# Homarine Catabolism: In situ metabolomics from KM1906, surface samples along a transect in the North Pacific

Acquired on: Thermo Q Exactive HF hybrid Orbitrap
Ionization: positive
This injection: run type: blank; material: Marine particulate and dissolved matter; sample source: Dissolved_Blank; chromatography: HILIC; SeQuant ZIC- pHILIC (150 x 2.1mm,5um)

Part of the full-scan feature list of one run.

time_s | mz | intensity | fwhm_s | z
1090 | 156.077 | 1.5e4 | 10 | -
1091 | 217.950 | 1.8e4 | 12 | -
1091 | 124.097 | 1.8e4 | 123 | -
1091 | 506.852 | 1.6e4 | 9 | -
1092 | 136.076 | 1.5e4 | 31 | -
1093 | 125.090 | 2.0e4 | 104 | -
1096 | 156.991 | 2.3e4 | 100 | -
1097 | 124.041 | 2.1e4 | 50 | -
1098 | 359.881 | 8.4e4 | 11 | -
1098 | 386.818 | 7.2e4 | 12 | -
1098 | 600.849 | 1.5e4 | 18 | -
1099 | 456.883 | 1.9e4 | 50 | -
1099 | 464.796 | 1.8e4 | 12 | -
1099 | 210.196 | 1.7e4 | 34 | -
1099 | 430.782 | 1.6e4 | 9 | -
1099 | 415.876 | 1.5e4 | 8 | -
1100 | 420.832 | 2.2e4 | 11 | -
1100 | 442.814 | 2.0e4 | 10 | -
1100 | 182.027 | 1.5e4 | 18 | -
1101 | 408.800 | 2.9e4 | 13 | -
1101 | 207.018 | 2.0e4 | 66 | -
1101 | 149.117 | 1.7e4 | 122 | -
1101 | 72.045 | 1.7e4 | 74 | -
1101 | 482.836 | 2.4e4 | 99 | -
1101 | 387.912 | 1.6e4 | 10 | -
1102 | 173.081 | 1.7e4 | 100 | -
1102 | 210.930 | 1.5e4 | 43 | -
1102 | 289.248 | 1.4e4 | 19 | -
1104 | 193.002 | 2.4e4 | 60 | -
1105 | 164.971 | 2.4e4 | 28 | -
1105 | 398.913 | 2.1e4 | 44 | -
1105 | 155.070 | 1.5e4 | 9 | -
1107 | 474.894 | 6.2e4 | 188 | -
1107 | 522.872 | 1.7e4 | 44 | -
1108 | 447.347 | 1.5e4 | 23 | -
1109 | 300.928 | 2.4e4 | 83 | -
1110 | 440.906 | 1.9e4 | 123 | -
1110 | 249.185 | 1.6e4 | 64 | -
1112 | 151.097 | 1.8e4 | 82 | -
1112 | 172.116 | 1.5e4 | 49 | -
1113 | 178.986 | 2.7e4 | 161 | -
1114 | 469.938 | 4.0e4 | 114 | -
1114 | 124.041 | 1.8e4 | 26 | -
1117 | 322.910 | 7.7e4 | 242 | -
1117 | 244.933 | 2.8e4 | 23 | -
1117 | 266.915 | 1.5e4 | 38 | -
1117 | 438.842 | 1.7e4 | 13 | -
1118 | 422.869 | 5.0e4 | 204 | -
1118 | 159.022 | 3.0e4 | 11 | -
1118 | 97.051 | 2.6e4 | 9 | -
1118 | 107.061 | 2.5e4 | 12 | -
1118 | 113.046 | 2.0e4 | 13 | -
1118 | 108.045 | 1.8e4 | 96 | -
1118 | 93.045 | 1.7e4 | 45 | -
1118 | 227.258 | 1.7e4 | 16 | -
1119 | 96.056 | 4.3e4 | 11 | -
1119 | 362.928 | 2.5e4 | 40 | -
1119 | 137.057 | 2.2e4 | 7 | -
1119 | 136.062 | 2.1e4 | 28 | -
1119 | 86.097 | 1.8e4 | 46 | -
1119 | 195.088 | 1.6e4 | 7 | -
1119 | 340.268 | 1.5e4 | 38 | -
1120 | 69.045 | 2.9e4 | 24 | -
1120 | 70.041 | 1.8e4 | 20 | -
1120 | 84.081 | 1.5e4 | 7 | -
1121 | 323.910 | 2.0e4 | 30 | -
1121 | 136.076 | 1.8e4 | 51 | -
1122 | 77.039 | 4.0e4 | 24 | -
1122 | 214.984 | 1.9e4 | 191 | -
1122 | 182.027 | 1.5e4 | 11 | -
1122 | 166.050 | 1.5e4 | 48 | -
1123 | 216.159 | 1.8e4 | 62 | -
1123 | 105.070 | 1.5e4 | 35 | -
1124 | 234.077 | 7.5e4 | 242 | -
1124 | 478.865 | 4.7e4 | 204 | -
1124 | 418.894 | 1.7e4 | 9 | -
1124 | 232.114 | 1.7e4 | 56 | -
1124 | 476.891 | 1.6e4 | 52 | -
1125 | 175.119 | 2.5e4 | 37 | -
1125 | 211.062 | 2.0e4 | 94 | -
1125 | 123.081 | 1.9e4 | 153 | -
1125 | 227.255 | 1.9e4 | 13 | -
1125 | 84.045 | 1.5e4 | 36 | -
1126 | 390.964 | 2.7e4 | 55 | -
1126 | 506.852 | 1.8e4 | 69 | -
1127 | 340.882 | 1.9e4 | 8 | -
1128 | 213.077 | 1.6e4 | 32 | -
1130 | 582.839 | 1.7e4 | 6 | -
1131 | 473.897 | 2.4e4 | 56 | -
1131 | 137.057 | 1.5e4 | 9 | -
1132 | 381.880 | 1.9e4 | 136 | -
1132 | 294.972 | 1.7e4 | 41 | -
1132 | 340.268 | 1.6e4 | 20 | -
1132 | 81.070 | 1.5e4 | 25 | -
1133 | 144.081 | 1.5e4 | 25 | -
1134 | 480.858 | 1.9e4 | 94 | -
1134 | 215.164 | 1.6e4 | 64 | -
1134 | 153.127 | 1.5e4 | 40 | -
1134 | 211.169 | 1.5e4 | 7 | -
1135 | 186.185 | 2.1e4 | 87 | -
1135 | 198.944 | 1.5e4 | 10 | -
1136 | 333.056 | 1.6e4 | 21 | -
1137 | 314.886 | 1.6e4 | 16 | -
1137 | 318.899 | 1.6e4 | 8 | -
1137 | 130.958 | 1.5e4 | 52 | -
1139 | 298.902 | 2.6e4 | 24 | -
1139 | 230.175 | 1.9e4 | 108 | -
1139 | 462.147 | 1.5e4 | 40 | -
1139 | 352.909 | 1.5e4 | 30 | -
1141 | 212.212 | 1.9e4 | 173 | -
1142 | 399.891 | 5.3e4 | 132 | -
1142 | 395.920 | 3.8e4 | 117 | -
1142 | 421.873 | 1.9e4 | 43 | -
1142 | 340.882 | 1.5e4 | 27 | -
1143 | 124.041 | 2.2e4 | 45 | -
1143 | 582.839 | 1.9e4 | 17 | -
1143 | 322.867 | 1.7e4 | 32 | -
1143 | 182.165 | 1.7e4 | 70 | -
1143 | 250.892 | 1.6e4 | 22 | -
1143 | 274.937 | 1.6e4 | 37 | -
1143 | 140.107 | 1.6e4 | 27 | -
1144 | 401.887 | 5.0e4 | 193 | -
1144 | 475.893 | 2.5e4 | 75 | -
1144 | 600.849 | 1.8e4 | 22 | -
1145 | 77.039 | 4.1e4 | 34 | -
1145 | 158.118 | 1.5e4 | 17 | -
1145 | 457.879 | 2.4e4 | 18 | -
1146 | 93.070 | 2.3e4 | 163 | -
1147 | 109.076 | 1.8e4 | 110 | -
1147 | 356.280 | 1.7e4 | 42 | -
1148 | 318.899 | 1.6e4 | 24 | -
1148 | 164.107 | 1.6e4 | 8 | -
1148 | 150.091 | 1.5e4 | 58 | -
1149 | 346.982 | 1.5e4 | 24 | -
1150 | 303.903 | 1.5e4 | 27 | -
1151 | 195.122 | 1.6e4 | 30 | -
1154 | 188.948 | 2.0e4 | 10 | -
1155 | 453.880 | 1.4e4 | 10 | -
1156 | 321.914 | 2.6e4 | 113 | -
1156 | 176.093 | 2.3e4 | 65 | -
1157 | 166.050 | 1.5e4 | 13 | -
1157 | 102.055 | 1.5e4 | 8 | -
1158 | 382.877 | 5.4e4 | 163 | -
1158 | 93.045 | 1.5e4 | 73 | -
1159 | 166.064 | 1.9e4 | 167 | -
1160 | 234.115 | 1.5e4 | 13 | -
1160 | 86.097 | 1.5e4 | 16 | -
1160 | 280.162 | 1.5e4 | 7 | -
1161 | 536.864 | 1.5e4 | 23 | -
1162 | 164.971 | 2.1e4 | 90 | -
1163 | 81.070 | 1.5e4 | 28 | -
1165 | 211.169 | 1.8e4 | 20 | -
1165 | 370.982 | 1.5e4 | 25 | -
1167 | 105.043 | 3.3e4 | 16 | -
1167 | 143.011 | 1.7e4 | 7 | -
1167 | 89.060 | 1.7e4 | 50 | -
1168 | 124.041 | 2.2e4 | 22 | -
1168 | 226.904 | 1.6e4 | 12 | -
1168 | 140.107 | 1.5e4 | 39 | -
1169 | 397.915 | 3.3e4 | 142 | -
1169 | 141.139 | 2.0e4 | 132 | -
1169 | 151.097 | 2.0e4 | 28 | -
1169 | 383.877 | 1.6e4 | 35 | -
1169 | 229.199 | 1.4e4 | 45 | -
1170 | 312.040 | 1.5e4 | 15 | -
1171 | 294.972 | 2.0e4 | 174 | -
1171 | 179.064 | 1.9e4 | 120 | -
1171 | 210.196 | 1.5e4 | 37 | -
1172 | 73.065 | 1.7e4 | 18 | -
1172 | 101.079 | 1.7e4 | 83 | -
1173 | 502.881 | 2.0e4 | 116 | -
1174 | 356.279 | 1.5e4 | 38 | -
1175 | 126.091 | 1.5e4 | 38 | -
1175 | 182.165 | 1.5e4 | 21 | -
1176 | 279.903 | 2.4e4 | 68 | -
1176 | 124.041 | 2.1e4 | 25 | -
1176 | 136.076 | 1.8e4 | 61 | -
1176 | 209.154 | 1.8e4 | 33 | -
1176 | 182.027 | 1.7e4 | 33 | -
1177 | 311.945 | 1.6e4 | 38 | -
1177 | 105.070 | 1.6e4 | 36 | -
1177 | 227.201 | 1.5e4 | 20 | -
1177 | 195.088 | 1.5e4 | 20 | -
1177 | 87.045 | 1.4e4 | 19 | -
1178 | 111.117 | 2.1e4 | 55 | -
1178 | 314.886 | 1.6e4 | 48 | -
1179 | 476.891 | 1.5e4 | 30 | -
1180 | 299.943 | 1.6e4 | 8 | -
1180 | 240.142 | 1.5e4 | 53 | -
1183 | 153.127 | 1.6e4 | 48 | -
1185 | 96.056 | 5.6e4 | 16 | -
1185 | 86.097 | 2.0e4 | 23 | -
1185 | 107.061 | 2.0e4 | 9 | -
1185 | 170.118 | 1.7e4 | 54 | -
1185 | 477.869 | 1.7e4 | 22 | -
1185 | 227.249 | 1.6e4 | 21 | -
1185 | 218.984 | 1.5e4 | 28 | -
1186 | 120.056 | 4.9e4 | 20 | -
1186 | 70.041 | 2.8e4 | 25 | -
1186 | 97.051 | 2.0e4 | 18 | -
